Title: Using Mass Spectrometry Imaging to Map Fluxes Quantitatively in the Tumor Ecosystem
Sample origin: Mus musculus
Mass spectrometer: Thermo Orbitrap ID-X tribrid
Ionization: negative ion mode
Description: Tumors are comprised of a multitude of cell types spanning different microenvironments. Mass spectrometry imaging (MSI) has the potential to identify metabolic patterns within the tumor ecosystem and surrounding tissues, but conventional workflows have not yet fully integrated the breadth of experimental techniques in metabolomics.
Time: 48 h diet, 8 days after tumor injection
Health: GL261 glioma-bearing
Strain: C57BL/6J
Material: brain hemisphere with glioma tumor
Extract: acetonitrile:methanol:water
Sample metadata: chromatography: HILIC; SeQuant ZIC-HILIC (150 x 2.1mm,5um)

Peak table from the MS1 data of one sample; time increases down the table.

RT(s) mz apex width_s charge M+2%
524 374.865 3.6e3 38 - -
524 75.009 3.5e3 8 - -
524 234.920 2.7e3 8 - -
524 161.009 2.2e3 6 - -
524 233.030 1.9e3 17 - -
524 414.860 1.8e3 17 - -
524 226.861 1.7e3 15 - -
524 394.883 1.7e3 44 - -
524 116.983 1.7e3 12 - -
526 133.014 2.6e4 8 1 -
526 101.024 1.2e4 27 - -
526 175.960 1.1e4 17 - -
526 158.950 7.4e3 8 - -
526 235.046 4.4e3 8 - -
526 156.941 3.6e3 42 - -
526 206.039 2.4e3 8 - -
526 144.975 2.3e3 25 - -
526 244.872 2.2e3 15 - -
526 528.886 1.7e3 13 - -
527 104.043 8.5e3 25 - -
527 726.788 3.4e3 48 - -
527 515.954 2.0e3 10 - -
527 93.035 1.7e3 19 - -
529 93.001 2.6e4 21 - -
529 96.970 1.7e4 12 - -
529 117.019 1.6e4 12 - -
529 161.009 1.3e4 8 - -
529 88.040 6.9e3 17 - -
529 83.025 5.7e3 38 - -
529 690.911 5.3e3 12 - -
529 99.020 3.8e3 46 - -
529 360.971 3.8e3 10 - -
529 98.025 3.8e3 17 - -
529 162.893 3.7e3 17 - -
529 536.938 3.0e3 12 - -
529 189.004 2.8e3 12 - -
529 156.895 2.8e3 17 - -
529 74.025 2.7e3 46 - -
529 259.023 2.6e3 10 - -
529 164.895 1.8e3 8 - -
529 438.914 1.8e3 10 - -
529 525.017 1.6e3 8 - -
529 131.035 1.6e3 19 - -
531 690.921 6.6e3 8 - -
531 133.013 3.6e3 8 - -
531 159.894 3.2e3 15 - -
531 169.493 2.7e3 10 - -
531 118.918 2.4e3 23 - -
531 398.957 2.4e3 8 - -
531 536.933 2.3e3 13 - -
531 712.891 1.7e3 8 - -
531 712.903 1.7e3 12 - -
533 251.041 9.6e3 15 - -
533 121.041 3.0e3 17 - -
533 160.893 3.0e3 17 - -
535 207.051 7.2e3 10 - -
535 115.040 2.1e3 19 - -
535 196.926 1.8e3 40 - -
535 161.894 1.7e3 17 - -
535 107.934 1.5e3 10 - -
537 183.996 5.6e3 10 - -
537 96.009 2.1e3 25 - -
539 368.999 2.7e4 10 1 -
539 638.033 1.8e4 9 1 -
539 440.916 1.0e4 9 - -
539 231.032 1.0e4 8 2 -
539 166.975 7.9e3 9 - -
539 140.983 7.0e3 11 - -
539 134.047 5.3e3 48 - -
539 208.535 4.5e3 8 - -
539 544.966 3.9e3 10 - -
539 203.020 2.7e3 10 - -
539 80.965 2.5e3 25 - -
539 813.989 2.4e3 11 - -
539 346.056 2.3e3 9 - -
539 484.050 2.0e3 8 - -
539 382.100 1.9e3 13 - -
539 266.090 1.8e3 8 - -
539 660.016 1.8e3 8 - -
539 78.967 1.6e3 10 - -
539 318.512 1.5e3 10 - -
541 237.025 1.5e4 11 - -
541 101.024 1.3e4 15 - -
541 129.019 6.5e3 8 - -
541 98.025 4.1e3 9 - -
541 267.036 2.4e3 13 - -
541 87.003 2.4e3 29 - -
541 272.883 2.2e3 11 - -
541 74.991 2.1e3 29 - -
541 274.877 1.9e3 15 - -
541 124.040 1.9e3 17 - -
541 184.985 1.8e3 19 - -
541 172.958 1.7e3 13 - -
543 116.928 3.2e4 11 - -
543 173.009 1.5e4 8 - -
543 320.978 8.9e3 9 - -
543 166.054 7.4e3 48 - -
543 158.950 7.3e3 13 - -
543 207.015 5.3e3 21 - -
543 159.985 4.8e3 9 - -
